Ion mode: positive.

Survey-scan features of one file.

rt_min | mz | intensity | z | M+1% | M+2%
14.11 | 496.424 | 4.6e0 | - | - | -
14.12 | 279.235 | 2.6e1 | - | - | -
14.12 | 482.409 | 1.0e1 | - | - | -
14.12 | 101.967 | 9.1e0 | - | - | -
14.12 | 149.038 | 5.1e0 | - | - | -
14.13 | 241.895 | 2.6e1 | - | - | -
14.13 | 101.509 | 1.0e1 | - | - | -
14.14 | 223.992 | 2.0e1 | - | - | -
14.15 | 142.992 | 1.9e1 | - | - | -
14.16 | 570.467 | 1.1e1 | - | - | -
14.16 | 271.106 | 1.0e1 | - | - | -
14.16 | 160.981 | 8.1e0 | - | - | -
14.17 | 138.973 | 1.2e1 | - | - | -
14.17 | 156.996 | 1.2e1 | - | - | -
14.17 | 100.966 | 7.9e0 | - | - | -
14.17 | 685.133 | 6.1e0 | - | - | -
14.18 | 466.273 | 2.7e1 | - | - | -
14.18 | 284.918 | 2.6e1 | - | - | -
14.18 | 115.968 | 2.4e1 | - | - | -
14.18 | 101.073 | 1.8e1 | - | - | -
14.18 | 479.456 | 5.1e0 | - | - | -
14.19 | 223.996 | 2.8e1 | - | - | -
14.19 | 117.965 | 1.5e1 | - | - | -
14.19 | 378.354 | 1.0e1 | - | - | -
14.19 | 102.508 | 5.1e0 | - | - | -
14.20 | 290.614 | 1.3e1 | - | - | -
14.20 | 537.199 | 1.2e1 | - | - | -
14.20 | 188.979 | 7.1e0 | - | - | -
14.21 | 338.355 | 7.1e0 | - | - | -
14.21 | 158.973 | 2.2e1 | - | - | -
14.21 | 578.599 | 4.1e0 | - | - | -
14.23 | 311.270 | 3.3e1 | - | - | -
14.23 | 466.268 | 2.8e1 | - | - | -
14.23 | 270.106 | 2.8e1 | - | - | -
14.23 | 112.968 | 4.1e0 | - | - | -
14.24 | 271.101 | 1.2e1 | - | - | -
14.24 | 154.995 | 7.1e0 | - | - | -
14.25 | 110.020 | 2.0e1 | - | - | -
14.25 | 144.986 | 1.4e1 | - | - | -
14.26 | 505.267 | 2.4e1 | - | - | -
14.26 | 663.458 | 6.1e0 | - | - | -
14.26 | 354.938 | 6.1e0 | - | - | -
14.26 | 103.963 | 3.0e0 | - | - | -
14.27 | 483.283 | 1.5e1 | - | - | -
14.27 | 224.986 | 6.8e0 | - | - | -
14.27 | 540.440 | 6.1e0 | - | - | -
14.28 | 145.963 | 1.6e1 | - | - | -
14.28 | 114.018 | 9.8e0 | - | - | -
14.28 | 160.985 | 6.1e0 | - | - | -
14.29 | 100.013 | 2.1e1 | - | - | -
14.29 | 125.974 | 6.1e0 | - | - | -
14.30 | 186.988 | 3.3e1 | - | - | -
14.30 | 526.444 | 1.4e1 | - | - | -
14.31 | 702.552 | 8.1e0 | - | - | -
14.32 | 311.259 | 3.1e1 | 1 | 23 | -
14.32 | 575.422 | 1.0e1 | - | - | -
14.32 | 113.964 | 9.1e0 | - | - | -
14.32 | 154.970 | 9.1e0 | - | - | -
14.33 | 311.266 | 3.2e1 | - | - | -
14.33 | 101.511 | 1.4e1 | - | - | -
14.34 | 241.890 | 2.5e1 | - | - | -
14.34 | 165.994 | 1.9e1 | - | - | -
14.34 | 154.966 | 9.1e0 | - | - | -
14.34 | 634.624 | 6.1e0 | - | - | -
14.35 | 182.968 | 3.3e1 | - | - | -
14.35 | 100.962 | 7.0e0 | - | - | -
14.36 | 156.997 | 1.1e1 | - | - | -
14.37 | 614.496 | 1.0e1 | - | - | -
14.37 | 138.984 | 1.0e1 | - | - | -
14.37 | 568.573 | 5.1e0 | - | - | -
14.37 | 111.947 | 4.1e0 | - | - | -
14.38 | 114.013 | 6.1e0 | - | - | -
14.38 | 622.634 | 7.1e0 | - | - | -
14.38 | 580.586 | 4.1e0 | - | - | -
14.39 | 102.132 | 1.2e1 | - | - | -
14.41 | 100.012 | 1.7e1 | - | - | -
14.41 | 271.093 | 9.1e0 | - | - | -
14.42 | 141.963 | 2.1e1 | - | - | -
14.42 | 185.984 | 5.1e0 | - | - | -
14.43 | 284.921 | 2.3e1 | - | - | -
14.43 | 417.265 | 4.1e0 | - | - | -
14.43 | 629.606 | 4.1e0 | - | - | -
14.43 | 422.391 | 1.8e1 | - | - | -
14.43 | 241.887 | 1.7e1 | - | - | -
14.43 | 110.020 | 1.5e1 | - | - | -
14.43 | 101.016 | 8.1e0 | - | - | -
14.43 | 156.987 | 7.2e0 | - | - | -
14.44 | 115.968 | 2.6e1 | - | - | -
14.44 | 449.250 | 1.2e1 | - | - | -
14.44 | 538.528 | 5.1e0 | - | - | -
14.44 | 702.529 | 5.1e0 | - | - | -
14.45 | 505.258 | 3.4e1 | - | - | -
14.46 | 607.623 | 5.1e0 | - | - | -
14.47 | 143.001 | 2.0e1 | - | - | -
14.48 | 113.966 | 1.5e1 | - | - | -
14.48 | 594.597 | 6.2e0 | - | - | -
14.50 | 539.203 | 3.3e1 | - | - | -
14.50 | 101.073 | 2.2e1 | - | - | -
14.50 | 338.354 | 1.4e1 | - | - | -
14.50 | 101.007 | 5.1e0 | - | - | -
